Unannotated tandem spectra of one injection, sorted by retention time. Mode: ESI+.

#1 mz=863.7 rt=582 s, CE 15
above 40% of base peak:
242.8; 690.7; 760.0; 791.0; 796.8; 802.8; 804.4; 809.7; 825.8; 851.3; 859.4; 861.2; 862.0; 863.7

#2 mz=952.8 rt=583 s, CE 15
above 40% of base peak:
650.3; 831.2; 845.1; 849.3; 868.0; 893.3; 913.9; 936.6; 936.8; 952.5; 953.0; 953.1; 953.2
10-40%:
941.5

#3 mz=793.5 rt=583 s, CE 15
above 40% of base peak:
84.1; 120.1; 129.1; 528.1; 574.6; 579.5; 670.2; 672.2; 722.8; 727.1; 737.8; 754.0; 760.1; 791.1

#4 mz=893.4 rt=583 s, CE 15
above 40% of base peak:
129.1; 723.0; 776.1; 817.3; 832.4; 860.9; 869.7; 879.7; 881.1; 888.3; 889.3; 891.8; 893.0; 893.1

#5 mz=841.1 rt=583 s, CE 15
above 40% of base peak:
84.1; 624.8; 678.8; 747.0; 750.5; 764.9; 809.0; 813.5; 821.3; 830.4; 841.4
10-40%:
809.8; 819.1; 829.1

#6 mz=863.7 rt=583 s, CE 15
above 40% of base peak:
70.1; 625.9; 766.2; 778.2; 802.1; 814.5; 824.1; 826.7; 827.2; 830.9; 838.9; 841.3; 863.6; 863.9

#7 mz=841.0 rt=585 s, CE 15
above 40% of base peak:
50.6; 53.7; 57.9; 65.0; 71.8; 75.6; 88.4; 779.4; 787.4; 809.3; 830.7; 834.1; 839.5; 841.2

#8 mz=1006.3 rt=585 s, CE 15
above 40% of base peak:
111.6; 146.2; 179.6; 226.5; 817.9; 833.9; 838.4; 875.5; 909.2; 952.9; 959.3; 960.6; 998.9; 1006.4

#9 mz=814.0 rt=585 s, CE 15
above 40% of base peak:
120.8; 808.9
10-40%:
120.1; 287.4; 372.6; 591.8; 657.5; 684.6; 699.4; 743.8; 754.9; 794.8; 798.7; 811.6

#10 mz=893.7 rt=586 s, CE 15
above 40% of base peak:
129.1; 136.1; 815.5; 816.6; 824.5; 865.0; 887.1; 889.7; 891.1; 893.3; 894.0; 894.0; 894.0; 894.1

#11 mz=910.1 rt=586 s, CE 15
above 40% of base peak:
130.6; 612.7; 721.6; 766.7; 780.3; 781.1; 823.4; 834.8; 854.1; 857.5; 878.2; 883.9; 892.2; 893.6

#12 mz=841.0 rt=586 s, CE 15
above 40% of base peak:
86.1; 129.1; 631.4; 702.4; 746.4; 754.5; 758.6; 760.0; 826.5; 828.3; 834.7; 836.9; 837.6
10-40%:
830.9

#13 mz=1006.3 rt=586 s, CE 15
above 40% of base peak:
653.7; 737.2; 741.0; 829.3; 861.2; 885.4; 896.1; 902.1; 902.9; 969.0; 981.6; 983.8; 994.7; 998.6

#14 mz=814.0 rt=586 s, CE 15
above 40% of base peak:
70.1; 71.8; 84.1; 330.1; 627.7; 689.1; 713.4; 731.9; 734.1; 759.4; 778.5; 782.5; 792.3; 804.8

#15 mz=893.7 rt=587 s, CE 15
above 40% of base peak:
84.0; 840.5; 859.3; 876.8; 881.4; 889.1; 891.6; 891.9; 893.9; 894.0; 894.1
10-40%:
864.4; 871.6; 890.5

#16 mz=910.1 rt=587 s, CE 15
above 40% of base peak:
707.8; 833.0; 834.6; 850.5; 861.6; 862.7; 874.7; 875.0; 880.9; 886.1; 894.7; 898.2; 905.5; 909.8

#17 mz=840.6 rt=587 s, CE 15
above 40% of base peak:
50.7; 50.8; 59.7; 84.2; 103.4; 200.7; 645.8; 732.7; 734.1; 741.6; 798.3; 805.7; 811.9; 828.5

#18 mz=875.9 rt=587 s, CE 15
above 40% of base peak:
686.6; 719.0; 751.7; 760.2; 781.5; 787.4; 804.1; 811.7; 835.1; 845.6; 852.7; 875.9; 876.0; 876.1

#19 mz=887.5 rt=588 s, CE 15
above 40% of base peak:
181.9; 763.4; 887.8
10-40%:
88.2; 708.8; 721.5; 772.7; 854.7; 855.9; 863.8; 878.4; 880.3; 881.4; 887.3

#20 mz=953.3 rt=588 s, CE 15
above 40% of base peak:
945.8; 950.8; 953.3; 953.4; 953.4; 953.6; 953.6
10-40%:
742.1; 807.3; 852.7; 864.0; 942.5; 953.1; 953.3

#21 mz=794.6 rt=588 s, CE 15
above 40% of base peak:
84.1; 86.1; 120.1; 129.1; 159.1; 687.9; 729.3; 730.5; 731.4; 740.0; 762.1; 763.0; 784.2; 792.0

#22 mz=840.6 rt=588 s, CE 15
above 40% of base peak:
129.1; 719.1; 757.7; 760.9; 770.4; 787.4; 793.4; 799.9; 824.7; 840.5; 840.5
10-40%:
753.7; 790.3; 835.1

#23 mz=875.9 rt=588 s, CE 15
above 40% of base peak:
110.1; 136.1; 692.3; 737.1; 745.1; 763.5; 765.4; 770.2; 780.0; 806.0; 808.8; 816.0; 855.8; 860.0

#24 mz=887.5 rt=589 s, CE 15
above 40% of base peak:
147.9
10-40%:
120.1; 147.5; 709.6; 780.1; 799.6; 813.2; 856.1; 858.5; 866.4; 867.3; 869.6; 875.1; 885.3

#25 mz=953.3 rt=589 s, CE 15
above 40% of base peak:
668.9; 778.2; 794.1; 795.0; 845.0; 861.4; 868.2; 879.4; 944.6; 948.3; 950.4; 951.0; 953.4; 953.5

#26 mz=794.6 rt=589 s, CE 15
above 40% of base peak:
84.1; 86.1; 342.1; 479.6; 525.8; 606.2; 640.3; 741.0; 750.7; 766.5; 768.4; 781.7; 784.1; 786.5

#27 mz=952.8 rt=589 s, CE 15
above 40% of base peak:
94.4; 220.3; 812.5; 840.3; 850.3; 880.4; 891.1; 893.5; 906.0; 918.7; 924.1; 931.4; 940.0; 953.1

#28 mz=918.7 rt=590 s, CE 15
above 40% of base peak:
219.7; 219.8; 851.8; 865.9; 906.2; 912.3
10-40%:
767.4; 831.9; 841.0; 892.8; 903.5; 906.0; 912.3; 918.5

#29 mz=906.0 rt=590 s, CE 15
above 40% of base peak:
233.6; 670.2; 855.5; 905.8
10-40%:
695.2; 748.1; 785.1; 835.6; 852.1; 860.9; 867.7; 875.1; 891.0; 894.0

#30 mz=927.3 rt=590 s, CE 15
above 40% of base peak:
197.2; 889.0; 891.1; 896.4; 900.3; 905.0; 911.4; 919.7
10-40%:
649.3; 664.0; 711.9; 799.1; 800.2; 921.2

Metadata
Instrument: Waters SYNAPT G2-S
